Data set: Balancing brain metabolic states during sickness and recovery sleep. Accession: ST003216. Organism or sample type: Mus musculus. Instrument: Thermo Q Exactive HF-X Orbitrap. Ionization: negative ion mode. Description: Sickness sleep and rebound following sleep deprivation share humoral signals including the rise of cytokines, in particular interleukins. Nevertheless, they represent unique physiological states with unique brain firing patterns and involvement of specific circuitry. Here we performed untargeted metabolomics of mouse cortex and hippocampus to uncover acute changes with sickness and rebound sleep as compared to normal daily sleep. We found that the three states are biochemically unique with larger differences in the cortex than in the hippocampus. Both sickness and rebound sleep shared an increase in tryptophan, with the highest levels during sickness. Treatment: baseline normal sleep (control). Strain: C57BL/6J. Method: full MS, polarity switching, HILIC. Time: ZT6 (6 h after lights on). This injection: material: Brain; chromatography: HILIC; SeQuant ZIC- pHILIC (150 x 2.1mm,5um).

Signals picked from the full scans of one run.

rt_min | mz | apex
6.76 | 196.0647 | 2.2e6
6.76 | 457.1450 | 1.6e5
6.76 | 167.8364 | 1.6e5
6.78 | 210.9315 | 3.5e6
6.78 | 143.1076 | 3.1e6
6.78 | 312.9081 | 9.9e5
6.78 | 258.9208 | 8.0e5
6.78 | 92.9279 | 7.4e5
6.78 | 136.8915 | 5.7e5
6.78 | 188.0926 | 3.8e5
6.78 | 311.9118 | 2.8e5
6.78 | 287.9113 | 2.2e5
6.78 | 212.9283 | 2.0e5
6.78 | 187.0974 | 1.8e5
6.78 | 252.9414 | 1.7e5
6.78 | 234.9234 | 1.5e5
6.79 | 134.8945 | 1.9e6
6.79 | 215.0327 | 1.1e6
6.79 | 170.9967 | 9.3e5
6.79 | 78.9590 | 4.8e5
6.79 | 132.9541 | 3.6e5
6.79 | 132.8677 | 3.1e5
6.79 | 135.8946 | 2.1e5
6.79 | 304.0156 | 2.0e5
6.81 | 130.9571 | 9.8e5
6.81 | 330.9186 | 9.2e5
6.81 | 209.9340 | 8.1e5
6.81 | 178.0542 | 4.2e5
6.81 | 306.0126 | 1.5e5
6.83 | 174.9565 | 1.3e6
6.83 | 94.9250 | 5.7e5
6.83 | 329.9223 | 2.3e5
6.83 | 257.9246 | 1.9e5
6.83 | 96.9715 | 1.7e5
6.85 | 138.0195 | 3.6e6
6.85 | 93.0345 | 3.5e6
6.85 | 73.0294 | 2.0e6
6.85 | 286.9117 | 1.4e6
6.85 | 166.9935 | 9.6e5
6.85 | 232.9245 | 9.3e5
6.85 | 288.9087 | 6.0e5
6.85 | 85.0294 | 5.9e5
6.85 | 314.9051 | 4.5e5
6.85 | 94.9901 | 4.4e5
6.89 | 76.9700 | 8.7e5
6.91 | 166.9935 | 8.9e5
6.91 | 167.8365 | 1.5e5
6.93 | 138.0195 | 3.6e6
6.95 | 121.0293 | 3.9e6
6.95 | 93.0344 | 3.8e6
6.95 | 87.0450 | 3.2e6
6.95 | 143.1075 | 3.2e6
6.95 | 73.0294 | 2.1e6
6.95 | 115.0399 | 9.6e5
6.95 | 156.9459 | 4.1e5
6.95 | 224.0128 | 1.7e5
6.96 | 94.9728 | 1.9e5
6.98 | 94.9900 | 3.5e5
6.98 | 123.9018 | 3.3e5
6.98 | 139.0163 | 2.6e5
7.00 | 84.0090 | 1.2e6
7.00 | 166.9935 | 1.0e6
7.00 | 125.9001 | 1.4e5
7.04 | 89.0243 | 1.6e6
7.04 | 107.0361 | 5.7e5
7.04 | 132.0565 | 1.8e5
7.06 | 76.9699 | 8.9e5
7.06 | 121.0518 | 2.5e5
7.06 | 167.0536 | 1.3e5
7.10 | 93.0345 | 3.6e6
7.10 | 73.0294 | 2.0e6
7.10 | 95.9800 | 1.0e6
7.10 | 85.0294 | 5.4e5
7.10 | 470.0086 | 2.3e5
7.12 | 296.0504 | 2.8e5
7.12 | 278.9760 | 1.8e5
7.17 | 200.9988 | 1.5e5
7.19 | 333.0955 | 1.2e6
7.19 | 96.9772 | 6.8e5
7.19 | 377.1419 | 4.4e5
7.19 | 96.9847 | 1.8e5
7.25 | 96.9695 | 1.9e6
7.27 | 107.0362 | 7.7e5
7.27 | 121.0518 | 3.4e5
7.27 | 109.0406 | 3.3e5
7.27 | 132.0565 | 2.9e5
7.27 | 136.0514 | 2.0e5
7.27 | 148.0515 | 1.7e5
7.29 | 84.0090 | 1.1e6
7.29 | 166.9935 | 9.4e5
7.29 | 106.0409 | 6.1e5
7.29 | 229.0480 | 2.2e5
7.30 | 101.0606 | 4.0e6
7.30 | 174.9565 | 1.8e6
7.30 | 366.0347 | 1.6e5
7.32 | 120.0697 | 3.8e6
7.32 | 250.0364 | 1.8e5
7.34 | 181.0269 | 1.5e5
7.36 | 121.0293 | 4.0e6
7.36 | 294.0349 | 3.2e5
7.36 | 361.0070 | 3.1e5
7.36 | 288.0576 | 1.4e5
7.38 | 93.0345 | 3.8e6
7.38 | 138.0195 | 3.7e6
7.38 | 95.9800 | 1.1e6
7.38 | 206.0466 | 2.7e5
7.40 | 84.0090 | 1.2e6
7.40 | 140.0715 | 1.9e5
7.44 | 310.9115 | 1.7e5
7.46 | 121.0293 | 3.7e6
7.46 | 94.9900 | 8.6e5
7.46 | 250.9448 | 7.4e5
7.46 | 172.9673 | 6.9e5
7.46 | 123.0215 | 4.1e5
7.47 | 78.9590 | 5.3e5
7.47 | 346.9325 | 1.5e5
7.49 | 139.0163 | 2.2e5
7.51 | 102.0559 | 7.2e5
7.51 | 166.0564 | 2.3e5
7.51 | 448.9644 | 1.5e5
7.51 | 134.9730 | 1.4e5
7.53 | 197.0218 | 2.6e6
7.53 | 370.9869 | 4.0e5
7.53 | 408.1096 | 1.8e5
7.53 | 355.0976 | 1.4e5
7.55 | 96.9695 | 1.6e6
7.55 | 107.0362 | 6.7e5
7.55 | 132.0565 | 2.5e5
7.55 | 94.9734 | 1.9e5
7.57 | 96.9773 | 7.0e5
7.59 | 73.0294 | 2.0e6
7.59 | 194.9396 | 1.6e5
7.61 | 121.0294 | 3.8e6
7.61 | 87.0450 | 3.4e6
7.61 | 129.0920 | 2.4e6
7.61 | 76.9700 | 9.3e5
7.65 | 174.8986 | 8.2e5
7.70 | 204.0551 | 4.9e5
7.70 | 215.0560 | 1.7e5
7.70 | 166.0510 | 1.6e5
7.70 | 233.9241 | 1.6e5
7.72 | 157.1232 | 4.1e6
7.72 | 143.1076 | 3.0e6
7.72 | 401.1814 | 2.9e6
7.72 | 364.0590 | 2.3e6
7.72 | 393.1611 | 2.0e6
7.72 | 356.0384 | 1.6e6
7.72 | 189.0904 | 1.2e6
7.72 | 180.0665 | 3.2e5
7.72 | 139.0164 | 3.1e5
7.72 | 387.1356 | 2.8e5
7.72 | 181.0699 | 2.5e5
7.72 | 244.1188 | 2.4e5
7.72 | 442.0362 | 1.7e5
7.72 | 411.1301 | 1.6e5
7.72 | 178.0542 | 1.5e5
7.74 | 212.0756 | 7.1e5
7.74 | 78.9590 | 5.6e5
7.74 | 122.9963 | 2.4e5
7.74 | 123.9803 | 2.3e5
7.74 | 172.0702 | 2.1e5
7.74 | 400.1780 | 1.7e5
7.74 | 165.0466 | 1.6e5
7.74 | 235.9535 | 1.5e5
7.74 | 196.0647 | 1.3e5
7.76 | 308.0573 | 2.1e5
7.76 | 379.1372 | 1.4e5
7.78 | 166.9935 | 1.1e6
7.78 | 180.0067 | 1.4e5
7.80 | 335.0982 | 2.4e5
7.82 | 107.0362 | 2.6e5
7.83 | 170.0523 | 5.2e5
7.83 | 411.0895 | 1.6e5
7.85 | 138.0195 | 3.6e6
7.85 | 84.0090 | 1.2e6
7.85 | 217.0034 | 4.4e5
7.85 | 344.0175 | 1.5e5
7.89 | 242.1033 | 2.5e5
7.91 | 101.0606 | 4.0e6
7.91 | 76.9700 | 8.1e5
7.93 | 166.9935 | 1.0e6
7.97 | 143.1076 | 2.9e6
7.97 | 95.9800 | 1.0e6
7.97 | 396.8647 | 4.8e5
7.97 | 310.9019 | 3.2e5
7.97 | 414.8755 | 3.1e5
7.99 | 121.0293 | 3.8e6
7.99 | 93.0345 | 3.5e6
7.99 | 335.9019 | 3.3e5
7.99 | 474.8422 | 2.9e5
8.00 | 250.9448 | 6.2e5
8.00 | 310.9115 | 1.6e5
8.02 | 158.9518 | 4.4e5
8.04 | 201.9577 | 2.2e5
8.06 | 121.0294 | 3.8e6
8.06 | 174.9468 | 4.3e5
8.06 | 206.0467 | 3.3e5
8.06 | 395.8684 | 1.3e5
8.08 | 143.1076 | 3.0e6
8.08 | 337.8978 | 2.7e5
8.08 | 181.0717 | 1.6e5
8.10 | 158.9518 | 6.9e5
8.10 | 117.9285 | 2.1e5
8.10 | 366.0348 | 1.9e5
8.12 | 94.9902 | 6.1e5
8.14 | 138.0195 | 3.7e6
8.14 | 129.0920 | 2.3e6
8.14 | 195.0508 | 3.2e5
8.14 | 250.0365 | 2.0e5
8.14 | 355.0977 | 1.6e5
8.16 | 154.9472 | 1.0e6
8.16 | 252.9241 | 3.1e5
8.16 | 194.9397 | 2.6e5
8.16 | 294.8900 | 2.1e5
8.16 | 370.8684 | 1.3e5
8.17 | 76.9700 | 9.0e5
8.17 | 173.9573 | 5.9e5
8.17 | 377.1419 | 3.7e5
8.17 | 292.8913 | 2.6e5
8.17 | 312.9007 | 2.2e5
8.17 | 234.9136 | 2.1e5
8.19 | 78.9590 | 6.8e5
8.21 | 87.0451 | 3.2e6
8.21 | 317.0793 | 2.2e5
8.23 | 138.0195 | 3.7e6
8.25 | 143.1076 | 3.0e6
8.27 | 94.9735 | 1.7e5
8.29 | 346.8658 | 2.4e5
8.31 | 121.0294 | 3.8e6
8.31 | 172.9007 | 2.1e6
8.31 | 174.8987 | 2.0e6
8.31 | 252.8760 | 8.9e5
8.31 | 250.8781 | 8.8e5
8.31 | 328.8554 | 5.7e5
8.31 | 348.8638 | 2.4e5
8.31 | 406.8326 | 1.4e5
8.33 | 426.8410 | 2.1e5
8.33 | 424.8433 | 1.8e5
8.35 | 84.0090 | 1.4e6
8.36 | 93.0345 | 3.8e6
8.36 | 138.0195 | 3.6e6
8.36 | 143.1076 | 3.1e6
8.36 | 236.9292 | 2.1e6
8.36 | 94.9901 | 5.3e5
8.36 | 166.0508 | 1.4e5
8.38 | 272.8831 | 1.2e6
8.38 | 195.9057 | 9.6e5
8.38 | 192.9112 | 3.2e5
8.38 | 105.9358 | 2.9e5
8.38 | 122.0579 | 2.7e5
8.38 | 334.1491 | 2.7e5
8.38 | 143.9155 | 2.3e5
8.38 | 273.8830 | 2.1e5
8.38 | 115.9206 | 1.8e5
8.38 | 196.9026 | 1.7e5
8.38 | 118.9267 | 1.4e5
8.40 | 297.0264 | 1.3e6
8.40 | 199.0375 | 3.8e5
8.40 | 269.1119 | 1.5e5
8.42 | 299.0535 | 2.7e6
8.42 | 78.9590 | 8.2e5
8.42 | 284.9058 | 2.9e5
8.42 | 130.9482 | 2.1e5
8.42 | 305.0122 | 1.8e5
8.42 | 312.1048 | 1.8e5
8.44 | 128.9512 | 6.3e5
8.44 | 208.9255 | 1.7e5
8.44 | 149.0230 | 1.6e5
8.44 | 386.0443 | 1.4e5
8.46 | 138.0195 | 3.9e6
8.46 | 206.9285 | 4.8e5
8.52 | 94.9900 | 4.2e5
8.53 | 124.0072 | 1.5e6
8.53 | 106.0409 | 3.2e5
8.53 | 183.9471 | 1.7e5
8.55 | 96.9773 | 7.0e5
8.55 | 252.9339 | 5.7e5
8.55 | 124.0167 | 4.2e5
8.55 | 330.9111 | 3.0e5
8.55 | 134.9730 | 2.1e5
8.57 | 234.9233 | 1.3e6
8.59 | 332.9171 | 1.1e6
8.59 | 78.9590 | 1.0e6
8.59 | 135.9449 | 8.8e5
8.59 | 310.9019 | 2.8e5
8.61 | 84.0090 | 1.4e6
8.61 | 336.8982 | 1.2e6
8.61 | 96.9695 | 1.2e6
8.61 | 410.8943 | 2.8e5
8.61 | 100.9855 | 2.4e5
8.61 | 338.8958 | 1.9e5
8.63 | 95.9801 | 1.1e6
8.63 | 254.9398 | 6.6e5
8.65 | 156.9460 | 1.3e6
8.67 | 196.9385 | 3.4e5
8.70 | 96.9773 | 5.2e5
8.70 | 306.0764 | 5.1e5
8.70 | 161.0454 | 3.7e5
8.72 | 89.0243 | 1.1e6
8.74 | 121.0293 | 4.0e6
8.74 | 138.0195 | 3.6e6
8.74 | 96.9695 | 1.3e6
8.74 | 92.0474 | 9.8e5
8.74 | 276.9314 | 4.7e5
8.76 | 93.0345 | 3.9e6
8.76 | 143.1076 | 3.3e6
8.76 | 129.0920 | 2.4e6
8.76 | 78.9590 | 9.4e5
8.76 | 88.0403 | 2.2e5
8.76 | 166.0512 | 2.2e5
8.76 | 346.0555 | 1.7e5
8.78 | 105.0556 | 4.9e5
8.80 | 121.0294 | 4.0e6
8.80 | 163.0734 | 2.1e6
8.80 | 350.8603 | 1.4e5
8.82 | 94.9901 | 3.0e5
8.82 | 273.8830 | 1.5e5
8.86 | 143.1076 | 3.0e6
8.86 | 343.9946 | 6.7e5
8.86 | 147.0298 | 5.6e5
8.86 | 298.9133 | 1.5e5
8.89 | 93.0345 | 3.7e6
8.89 | 78.9590 | 1.4e6
8.91 | 356.9075 | 2.5e5
8.91 | 185.0549 | 1.5e5
8.95 | 129.0920 | 2.4e6
8.95 | 222.9233 | 2.1e6
8.95 | 162.9566 | 1.5e6
8.95 | 174.8986 | 9.7e5
8.95 | 282.8900 | 5.8e5
8.95 | 237.9288 | 4.3e5
8.95 | 204.9127 | 4.2e5
8.95 | 238.9260 | 2.9e5
8.95 | 184.9384 | 2.3e5
8.95 | 110.9851 | 2.2e5
8.95 | 245.0552 | 1.9e5
8.95 | 162.0699 | 1.8e5
8.95 | 137.9960 | 1.6e5
8.95 | 215.9733 | 1.6e5
8.95 | 326.8968 | 1.4e5
8.95 | 374.8730 | 1.4e5
8.97 | 147.0297 | 7.8e5
8.97 | 94.9902 | 2.8e5
9.01 | 163.0733 | 4.0e6
9.01 | 138.0195 | 3.8e6
9.01 | 145.0617 | 1.6e5
9.01 | 94.9879 | 1.6e5
9.05 | 198.9542 | 5.6e5
9.05 | 284.9908 | 1.4e5
9.06 | 263.0089 | 1.9e6
9.06 | 107.0664 | 1.6e6
9.06 | 134.0490 | 1.2e6
9.06 | 151.0562 | 1.0e6
9.06 | 174.0414 | 9.2e5
9.06 | 146.0457 | 6.7e5
9.06 | 132.0300 | 5.4e5
9.06 | 326.0247 | 2.9e5
9.06 | 199.0375 | 2.6e5
9.06 | 154.0637 | 2.2e5
9.06 | 151.0625 | 1.5e5
9.08 | 96.9695 | 1.2e6
9.08 | 174.8987 | 8.3e5
9.08 | 341.1086 | 7.4e5
9.08 | 131.0007 | 4.2e5
9.08 | 128.9512 | 3.3e5
9.08 | 363.1473 | 2.3e5
9.08 | 327.1084 | 2.2e5
9.08 | 256.0333 | 1.4e5
9.10 | 87.0450 | 3.4e6
9.10 | 73.0294 | 2.1e6
9.10 | 156.9459 | 1.4e6
9.10 | 128.0352 | 1.3e6
9.10 | 89.0243 | 1.2e6
9.10 | 296.8958 | 9.9e5
9.10 | 314.9065 | 9.1e5
9.10 | 151.0399 | 7.3e5
9.10 | 234.0415 | 6.2e5
9.10 | 256.0235 | 3.3e5
9.10 | 218.9186 | 2.5e5
9.10 | 400.8694 | 1.8e5
9.10 | 392.8839 | 1.6e5
9.10 | 297.8954 | 1.4e5
9.12 | 143.1076 | 3.4e6
9.12 | 340.9027 | 8.1e5
9.12 | 95.9801 | 7.9e5
9.12 | 262.9256 | 5.1e5
9.12 | 418.8802 | 2.4e5
9.12 | 339.9064 | 2.2e5
9.12 | 322.8922 | 2.2e5
9.12 | 261.9292 | 1.4e5
9.14 | 423.0908 | 5.5e5
9.14 | 159.9515 | 4.5e5
9.14 | 258.8770 | 3.1e5
9.14 | 80.9679 | 2.7e5
9.14 | 318.9110 | 2.1e5
9.14 | 254.8828 | 1.8e5
9.14 | 202.9589 | 1.6e5
9.16 | 180.8998 | 3.0e6
9.16 | 326.8969 | 1.1e6
9.16 | 240.9339 | 5.1e5
